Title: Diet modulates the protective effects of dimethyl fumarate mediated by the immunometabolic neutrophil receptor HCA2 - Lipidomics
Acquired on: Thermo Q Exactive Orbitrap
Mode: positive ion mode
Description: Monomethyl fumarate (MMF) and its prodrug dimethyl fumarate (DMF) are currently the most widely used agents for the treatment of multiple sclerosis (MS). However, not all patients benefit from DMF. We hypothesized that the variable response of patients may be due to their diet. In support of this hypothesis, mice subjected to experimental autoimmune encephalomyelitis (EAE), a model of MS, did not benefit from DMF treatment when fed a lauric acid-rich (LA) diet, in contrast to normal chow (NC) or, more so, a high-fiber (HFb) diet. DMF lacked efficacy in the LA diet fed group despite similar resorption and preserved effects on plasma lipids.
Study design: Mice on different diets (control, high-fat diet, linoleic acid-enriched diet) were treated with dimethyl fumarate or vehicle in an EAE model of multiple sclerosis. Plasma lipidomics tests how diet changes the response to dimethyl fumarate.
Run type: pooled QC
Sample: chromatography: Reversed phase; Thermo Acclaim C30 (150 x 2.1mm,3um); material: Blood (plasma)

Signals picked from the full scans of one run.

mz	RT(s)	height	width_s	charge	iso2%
836.746	1214	9.7e5	9	-	-
862.764	1214	6.1e5	9	-	-
256.299	1214	4.1e5	46	-	-
664.456	1214	4.0e5	71	-	-
1623.443	1216	3.9e6	12	1	71
1024.830	1216	3.2e6	15	1	-
467.408	1216	2.2e6	9	-	-
1751.506	1216	2.2e6	15	1	-
789.636	1216	1.4e6	9	-	-
960.799	1216	1.2e6	17	1	-
820.657	1216	1.2e6	9	-	-
383.330	1216	4.0e5	71	-	-
1649.452	1218	4.2e6	17	1	58
867.682	1218	3.3e6	8	-	-
829.727	1218	2.3e6	15	1	-
888.776	1218	1.1e6	7	-	-
1030.788	1218	4.9e5	14	-	-
1724.465	1221	1.8e6	12	1	-
1803.538	1224	4.3e6	14	1	-
920.717	1224	4.1e6	11	-	-
914.793	1224	3.6e6	14	1	15
945.713	1224	3.3e6	14	1	24
1777.521	1224	3.2e6	16	1	-
962.700	1224	1.0e6	11	1	-
961.699	1224	8.1e5	11	-	-
1834.502	1227	3.7e6	16	1	-
649.518	1227	3.1e6	11	1	-
1829.547	1227	2.7e6	16	1	64
1081.686	1227	1.3e6	14	1	-
990.827	1227	8.8e5	19	-	-
1175.690	1227	8.6e5	17	-	-
989.829	1227	6.4e5	8	-	-
1021.744	1227	6.2e5	14	-	-
1860.513	1229	1.4e6	19	1	-
1694.446	1229	1.0e6	11	1	73
969.730	1229	1.0e6	17	1	-
1149.675	1229	8.6e5	14	-	-
535.472	1229	6.7e5	17	-	-
1668.425	1229	6.4e5	19	-	-
839.710	1232	3.8e6	14	1	-
782.722	1232	3.1e6	14	1	19
1005.787	1232	2.7e6	14	1	-
936.799	1232	2.6e6	25	1	-
813.693	1232	2.0e6	14	1	-
1746.475	1232	1.9e6	11	1	-
1720.460	1232	1.8e6	19	-	-
563.503	1232	1.4e6	14	1	-
561.487	1232	1.3e6	11	-	-
587.503	1232	1.0e6	11	-	-
915.741	1232	8.6e5	19	-	-
916.745	1232	8.0e5	22	-	-
1771.477	1232	6.4e5	11	-	-
941.757	1232	6.3e5	22	1	-
653.549	1232	4.9e5	14	-	-
945.729	1235	3.4e6	11	-	-
1832.569	1235	1.8e6	11	-	-
997.744	1235	1.3e6	11	1	-
981.785	1238	3.8e6	17	1	-
1806.554	1238	2.6e6	19	-	-
1026.848	1238	2.2e6	14	1	-
966.825	1238	1.9e6	19	-	-
917.756	1238	1.4e6	22	-	-
925.673	1238	9.6e5	8	-	-
869.699	1240	2.5e6	16	1	-
1703.506	1240	2.2e6	11	-	-
1077.927	1240	1.9e6	25	1	-
1767.527	1240	1.3e6	19	-	-
1690.486	1240	1.0e6	14	-	-
1769.542	1240	7.6e5	11	-	-
1632.429	1243	4.3e6	8	1	59
569.540	1243	4.3e6	11	-	-
521.456	1243	2.9e6	14	1	-
832.748	1243	2.1e6	11	-	-
1833.578	1243	1.7e6	19	-	-
909.777	1243	1.1e6	19	-	-
1813.519	1246	4.3e6	19	-	-
1807.566	1246	3.8e6	17	1	89
651.533	1246	2.4e6	19	1	-
1051.912	1246	1.8e6	19	1	-
495.440	1246	1.8e6	11	-	-
1839.538	1246	1.8e6	22	-	-
1028.861	1246	1.1e6	19	-	-
1002.847	1249	4.2e6	19	1	-
938.816	1249	3.5e6	19	-	-
629.549	1249	3.1e6	14	-	-
941.830	1249	2.9e6	35	-	-
942.825	1249	2.9e6	14	-	-
973.740	1249	2.7e6	17	-	-
1083.708	1249	2.2e6	11	1	-
1109.720	1249	1.9e6	16	-	-
964.719	1249	1.2e6	14	-	-
627.534	1251	4.3e6	19	1	-
921.730	1251	2.9e6	14	1	32
1721.537	1251	9.2e5	14	-	-
1814.531	1254	4.1e6	19	1	80
563.503	1254	3.3e6	11	-	-
1840.545	1254	1.9e6	22	1	-
1745.544	1254	1.2e6	32	-	-
964.832	1254	1.0e6	19	-	-
841.726	1257	4.2e6	13	-	-
